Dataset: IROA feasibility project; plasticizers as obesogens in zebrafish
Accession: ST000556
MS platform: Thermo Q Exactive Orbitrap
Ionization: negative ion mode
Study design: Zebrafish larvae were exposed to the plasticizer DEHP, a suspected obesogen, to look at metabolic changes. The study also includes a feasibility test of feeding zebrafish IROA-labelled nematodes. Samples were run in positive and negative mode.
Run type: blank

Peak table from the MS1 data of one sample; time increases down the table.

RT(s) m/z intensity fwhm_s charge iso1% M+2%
679 237.113 5.6e3 1 - - -
679 112.998 2.3e4 3 - - -
680 190.948 1.4e4 4 - - -
680 92.928 9.3e3 9 - - -
680 187.134 7.1e3 2 - - -
680 188.951 2.1e4 4 - - -
680 176.843 5.8e3 3 - - -
680 436.877 5.9e3 3 - - -
681 504.866 7.0e3 2 - - -
682 96.960 2.0e4 122 - - -
682 185.118 7.9e3 1 - - -
682 144.992 7.4e3 4 - - -
684 126.881 6.3e3 2 - - -
684 329.233 2.2e4 4 1 18 -
684 112.989 1.9e4 4 - - -
684 152.035 1.0e4 6 - - -
685 226.966 5.7e3 5 - - -
685 92.025 2.8e4 11 - - -
685 88.004 9.9e3 32 - - -
685 88.988 8.7e3 2 - - -
685 436.877 5.8e3 3 - - -
686 221.082 9.1e3 3 - - -
686 118.041 7.0e3 5 - - -
686 112.999 2.7e4 5 - - -
687 86.986 6.2e3 1 - - -
687 178.842 5.5e3 4 - - -
687 315.180 1.2e4 2 - - -
687 176.952 6.3e3 4 - - -
687 83.036 1.2e4 95 - - -
688 89.024 1.3e4 10 - - -
688 155.108 8.1e3 2 - - -
689 90.999 1.1e4 3 - - -
689 198.894 6.2e3 2 - - -
689 92.025 2.9e4 4 - - -
689 112.989 1.4e4 4 - - -
689 326.903 6.9e3 12 - - -
689 296.890 6.6e3 8 - - -
690 294.985 1.0e4 6 - - -
690 219.893 7.8e3 2 - - -
690 394.890 7.3e3 9 - - -
690 248.981 2.5e4 6 - - -
691 183.103 6.0e3 2 - - -
691 803.562 5.6e3 2 - - -
691 243.160 3.9e4 2 1 13 -
691 265.142 5.5e3 2 - - -
692 92.025 2.9e4 2 - - -
692 211.134 7.8e3 2 - - -
693 221.118 6.4e3 2 - - -
693 78.958 7.6e3 11 - - -
693 331.248 8.8e3 3 - - -
694 92.007 4.4e4 14 - - -
695 136.910 6.3e3 6 - - -
696 100.004 9.8e3 19 - - -
696 88.988 7.4e3 1 - - -
696 90.999 1.1e4 4 - - -
698 86.986 6.7e3 2 - - -
698 119.025 7.4e3 7 - - -
699 251.092 1.6e4 3 - - -
699 207.102 9.8e3 2 - - -
699 252.099 7.0e3 1 - - -
699 398.224 8.3e3 4 - - -
700 92.025 3.2e4 7 - - -
700 253.144 1.1e4 2 - - -
700 365.210 9.0e3 3 - - -
700 75.008 5.7e3 3 - - -
700 178.842 5.5e3 6 - - -
700 90.999 1.0e4 4 - - -
700 237.113 9.4e3 2 - - -
700 397.222 4.2e4 4 - - -
700 465.207 1.0e4 4 - - -
700 98.024 5.4e3 6 - - -
701 92.007 4.0e4 6 - - -
701 112.989 1.9e4 10 - - -
701 233.077 5.5e3 1 - - -
702 223.134 1.4e4 3 - - -
702 130.041 7.5e3 8 - - -
702 92.025 3.0e4 2 - - -
702 331.249 1.3e4 3 - - -
704 92.025 2.7e4 2 - - -
704 188.933 6.2e3 4 - - -
704 98.024 5.6e3 5 - - -
706 118.041 7.6e3 10 - - -
706 488.895 5.5e3 3 - - -
707 311.185 3.3e4 2 1 19 -
707 92.025 3.0e4 2 - - -
707 88.988 6.7e3 2 - - -
707 193.087 2.3e4 2 1 22 -
708 92.007 4.1e4 21 - - -
708 92.928 1.0e4 79 - - -
708 83.036 1.4e4 129 - - -
709 253.181 7.9e3 2 - - -
709 255.062 6.8e3 3 - - -
710 313.165 1.2e4 2 - - -
710 325.202 1.1e4 2 - - -
710 237.150 7.5e3 2 - - -
710 504.866 5.7e3 4 - - -
712 112.989 1.8e4 4 - - -
712 287.223 5.8e3 1 - - -
712 207.139 2.6e4 3 1 8 -
713 201.992 2.0e4 3 - - -
713 203.988 7.4e3 3 - - -
713 119.036 6.9e3 4 - - -
714 92.025 3.0e4 12 - - -
714 291.159 5.5e3 1 - - -
714 331.248 1.4e4 2 1 17 -
714 90.999 1.1e4 17 - - -
714 307.156 1.1e4 3 - - -
714 219.893 7.7e3 3 - - -
715 172.868 6.8e3 4 - - -
716 556.880 6.8e3 9 - - -
716 117.019 1.2e4 3 - - -
716 143.036 5.6e3 11 - - -
717 305.081 9.5e3 3 - - -
717 218.986 8.3e3 5 - - -
718 368.976 3.6e4 3 - - -
718 75.008 6.7e3 6 - - -
720 376.903 5.9e3 3 - - -
720 112.998 2.1e4 2 - - -
720 219.893 6.1e3 1 - - -
720 273.207 6.0e3 1 - - -
720 112.989 1.5e4 2 - - -
721 377.159 1.1e4 2 1 17 -
721 183.103 8.1e3 2 - - -
721 624.870 5.5e3 2 - - -
721 257.176 1.5e4 2 1 25 -
721 168.989 6.7e3 3 - - -
721 253.145 6.1e3 2 - - -
721 201.150 5.8e3 2 - - -
722 412.967 3.1e4 3 - - -
722 411.324 7.8e3 2 - - -
723 488.895 6.1e3 4 - - -
724 92.025 2.3e4 1 - - -
724 90.999 1.0e4 3 - - -
724 166.051 5.8e3 4 - - -
724 435.296 5.5e3 1 - - -
725 191.108 5.6e3 1 - - -
725 279.160 1.5e4 2 - - -
725 100.961 1.2e4 66 - - -
725 420.907 5.6e3 3 - - -
726 326.902 7.1e3 1 - - -
726 111.020 5.5e3 3 - - -
726 211.134 5.8e3 3 - - -
726 112.998 2.5e4 5 - - -
726 177.092 1.4e4 2 - - -
727 92.007 4.5e4 3 - - -
727 236.141 2.4e4 3 1 15 -
727 351.134 1.1e4 2 1 15 -
727 236.106 3.0e4 2 1 16 -
727 429.152 1.9e4 3 1 27 -
727 329.153 1.3e4 3 - - -
727 220.146 1.1e4 3 - - -
727 130.041 6.7e3 8 - - -
727 378.155 6.3e3 2 - - -
727 331.150 6.2e3 2 - - -
727 134.036 6.0e3 3 - - -
728 92.007 3.9e4 4 - - -
728 92.025 2.8e4 6 - - -
728 221.154 2.1e4 2 1 18 -
728 431.221 8.1e3 3 - - -
728 93.008 1.9e4 46 - - -
728 273.207 1.3e4 2 - - -
728 90.999 1.2e4 3 - - -
728 497.139 6.3e3 2 - - -
728 395.243 2.3e4 2 1 22 -
729 164.836 5.5e3 2 - - -
729 144.943 5.5e3 4 - - -
729 82.971 1.0e4 30 - - -
729 192.928 5.9e3 3 - - -
731 377.159 2.4e4 3 1 20 -
731 169.123 1.1e4 2 - - -
731 445.147 6.2e3 2 - - -
732 435.296 5.8e3 2 - - -
732 376.903 5.3e3 2 - - -
733 504.866 6.0e3 1 - - -
733 117.020 5.9e3 3 - - -
733 480.955 1.2e4 3 - - -
733 346.974 3.1e4 3 - - -
733 307.156 1.1e4 3 - - -
734 497.945 7.1e3 2 - - -
734 168.989 6.0e3 4 - - -
734 243.196 1.8e4 2 - - -
736 435.296 1.1e4 3 - - -
737 90.999 1.1e4 9 - - -
737 287.223 8.8e3 2 - - -
737 75.008 7.1e3 4 - - -
737 118.041 5.9e3 1 - - -
738 294.179 5.8e3 2 - - -
738 198.894 5.5e3 1 - - -
738 92.025 2.6e4 16 - - -
738 219.893 7.3e3 1 - - -
738 119.036 6.7e3 4 - - -
739 355.177 8.7e3 3 - - -
740 343.213 7.8e3 3 - - -
740 326.903 7.6e3 7 - - -
740 582.883 7.0e3 2 - - -
741 425.267 1.5e4 3 1 27 39
741 307.156 6.1e3 3 - - -
741 219.893 5.9e3 4 - - -
742 82.971 9.6e3 19 - - -
742 114.019 5.4e3 3 - - -
743 309.170 3.5e4 5 1 21 -
744 78.958 8.6e3 3 - - -
745 90.998 9.9e3 2 - - -
745 277.180 1.5e4 2 - - -
745 377.158 5.6e3 2 - - -
746 287.223 1.2e4 2 - - -
747 92.007 4.0e4 22 - - -
749 90.999 1.1e4 4 - - -
749 500.852 5.7e3 2 - - -
750 271.191 1.3e4 2 - - -
750 504.866 5.6e3 4 - - -
750 88.987 5.5e3 2 - - -
751 112.989 1.7e4 5 - - -
751 377.159 1.1e4 2 - - -
751 333.134 8.7e3 3 - - -
751 315.254 1.1e4 2 - - -
753 297.152 1.0e4 9 - - -
753 112.998 2.3e4 3 - - -
753 82.971 9.8e3 6 - - -
754 84.990 9.8e3 11 - - -
755 219.893 9.7e3 1 - - -
755 92.007 3.7e4 5 - - -
755 188.933 5.8e3 2 - - -
755 109.041 6.1e3 7 - - -
756 198.894 5.4e3 3 - - -
756 90.999 1.2e4 5 - - -
756 195.139 9.8e3 3 - - -
757 324.107 1.5e4 3 - - -
757 307.115 4.1e4 3 1 15 -
757 375.102 9.8e3 5 - - -
757 176.936 6.3e3 5 - - -
757 510.880 1.1e4 42 - - -
758 130.041 5.5e3 4 - - -
758 228.902 5.5e3 2 - - -
759 283.866 5.9e3 3 - - -
759 92.007 3.9e4 1 - - -
759 207.139 7.1e3 2 - - -
759 171.139 2.1e4 3 - - -
759 256.117 6.6e3 3 - - -
760 301.097 9.6e3 3 - - -
760 92.025 2.2e4 3 - - -
761 94.925 7.9e3 20 - - -
761 333.169 7.0e3 2 - - -
761 826.556 6.1e3 2 - - -
761 379.175 1.1e4 2 - - -
762 297.152 1.1e4 4 - - -
762 298.887 5.3e3 3 - - -
763 315.255 4.5e4 3 1 19 -
764 240.132 5.4e3 2 - - -
765 195.139 6.0e3 2 - - -
765 205.123 5.6e3 2 - - -
765 112.955 7.0e3 320 - - -
765 870.543 6.6e3 6 - - -
765 82.971 1.1e4 54 - - -
765 126.881 6.8e3 7 - - -
766 497.139 1.5e4 3 1 17 -
766 90.999 1.1e4 6 - - -
766 91.030 1.1e4 45 - - -
766 423.133 7.7e3 3 - - -
766 565.126 7.5e3 2 - - -
766 171.139 7.3e3 3 - - -
766 633.115 5.7e3 1 - - -
766 429.151 3.4e4 2 1 24 -
766 112.989 2.3e4 4 - - -
766 351.133 2.2e4 3 1 25 35
766 378.154 1.9e4 2 1 13 -
766 97.040 8.1e3 2 - - -
766 331.151 7.6e3 2 - - -
766 168.030 6.8e3 4 - - -
766 197.963 2.9e4 175 - - -
766 329.153 2.1e4 2 - - -
766 89.024 1.6e4 29 - - -
766 193.160 8.6e3 2 - - -
766 609.341 7.1e3 2 - - -
766 419.121 6.5e3 2 - - -
766 134.036 6.0e3 2 - - -
766 383.145 5.9e3 2 - - -
767 215.010 1.7e4 436 - - -
767 145.051 5.4e3 2 - - -
767 92.007 4.6e4 13 - - -
767 130.041 8.3e3 5 - - -
767 119.036 6.4e3 11 - - -
767 257.212 6.1e3 2 - - -
767 176.936 7.2e3 5 - - -
767 383.241 1.2e4 3 - - -
767 119.025 5.7e3 5 - - -
768 75.008 6.2e3 10 - - -
768 172.868 6.1e3 4 - - -
768 91.022 2.7e4 3 - - -
768 349.055 1.7e4 3 1 23 49
768 359.083 1.5e4 2 1 36 16
768 297.047 1.2e4 3 - - -
768 157.012 7.3e3 5 - - -
769 308.917 1.0e4 39 - - -
769 136.910 7.0e3 12 - - -
769 183.139 6.3e3 3 - - -
770 305.176 6.2e3 2 - - -
770 297.172 5.6e3 2 - - -
771 335.052 3.1e4 2 1 19 -
771 219.893 5.6e3 4 - - -
772 309.175 3.8e4 3 1 16 -
773 91.030 1.0e4 33 - - -
773 119.025 5.9e3 4 - - -
773 90.999 1.1e4 9 - - -
774 562.897 5.8e3 10 - - -
775 249.149 2.5e4 3 1 22 -
776 249.113 3.1e4 2 1 19 -
776 311.170 3.1e4 12 - - -
777 105.046 5.4e3 2 - - -
777 263.165 3.9e4 3 1 21 -
778 93.008 2.0e4 62 - - -
778 118.041 6.5e3 3 - - -
778 145.051 5.4e3 2 - - -
778 451.230 1.1e4 3 - - -
778 373.213 6.3e3 2 - - -
778 92.007 4.3e4 23 - - -
778 351.230 1.5e4 2 - - -
779 285.207 1.0e4 3 - - -
779 426.923 5.9e3 9 - - -
779 219.893 5.7e3 6 - - -
780 363.143 7.8e3 2 - - -
781 353.199 3.0e4 3 1 22 -
781 364.877 5.6e3 4 - - -
781 243.196 1.3e4 3 - - -
781 178.842 7.2e3 5 - - -
782 109.041 5.8e3 2 - - -
782 176.936 5.5e3 5 - - -
782 112.989 1.6e4 4 - - -
782 826.567 7.0e3 3 - - -
782 656.883 6.5e3 3 - - -
782 119.036 6.1e3 2 - - -
783 126.881 7.3e3 2 - - -
784 269.131 2.5e4 41 1 22 -
784 312.172 7.7e3 3 - - -
784 646.859 5.6e3 14 - - -
785 397.225 1.8e4 3 1 13 -
785 92.928 1.2e4 15 - - -
785 90.998 1.1e4 3 - - -
785 176.843 6.6e3 5 - - -
786 233.155 1.1e4 3 - - -
786 142.982 5.4e3 2 - - -
786 441.253 6.9e3 2 - - -
787 117.020 5.8e3 2 - - -
787 421.227 1.3e4 3 1 34 -
787 313.239 1.1e4 3 1 14 -
788 429.151 7.9e3 2 - - -
788 240.911 6.0e3 2 - - -
789 361.163 3.1e4 3 1 23 -
789 84.990 1.1e4 48 - - -
789 90.999 1.0e4 2 - - -
789 562.897 6.0e3 4 - - -
791 394.890 8.1e3 28 - - -
791 271.228 7.6e3 5 - - -
791 266.104 9.0e3 2 - - -
792 371.245 7.6e3 2 - - -
792 223.134 8.9e3 2 - - -
793 89.024 1.3e4 27 - - -
793 271.229 7.1e3 1 - - -
793 446.906 5.4e3 3 - - -
793 172.941 5.3e3 2 - - -
794 311.170 3.4e4 5 1 24 -
794 298.887 5.9e3 2 - - -
795 110.036 6.1e3 2 - - -
795 345.169 4.3e4 2 1 23 -
795 413.156 1.8e4 3 1 24 -
795 367.151 8.9e3 2 - - -
795 481.144 8.5e3 2 - - -
795 617.117 5.7e3 1 - - -
795 92.025 2.5e4 27 - - -
795 126.881 7.1e3 2 - - -
796 239.069 1.9e4 2 - - -
796 347.200 6.7e3 2 - - -
796 827.560 5.6e3 5 - - -
797 313.239 1.5e4 3 1 32 -
797 130.041 8.5e3 4 - - -
797 446.907 5.5e3 4 - - -
797 157.012 5.5e3 2 - - -
798 92.007 3.8e4 4 - - -
799 271.228 1.1e4 4 - - -
799 432.864 5.6e3 7 - - -
800 92.007 3.6e4 38 - - -
800 326.903 7.4e3 9 - - -
801 208.014 6.1e3 2 - - -
801 829.585 8.6e3 4 1 24 -
802 103.976 5.6e3 3 - - -
802 112.998 2.4e4 1 - - -
802 112.953 6.8e3 30 - - -
803 249.149 5.8e3 1 - - -
803 92.928 1.0e4 7 - - -
803 656.882 5.5e3 7 - - -
803 271.228 8.6e3 3 - - -
804 92.928 1.0e4 7 - - -
804 852.579 6.0e3 1 - - -
804 91.030 1.1e4 9 - - -
805 90.999 1.0e4 7 - - -
806 325.185 3.3e4 14 - - -
806 219.893 6.4e3 1 - - -
807 92.025 2.3e4 7 - - -
807 299.223 7.5e3 3 - - -
807 240.911 5.4e3 4 - - -
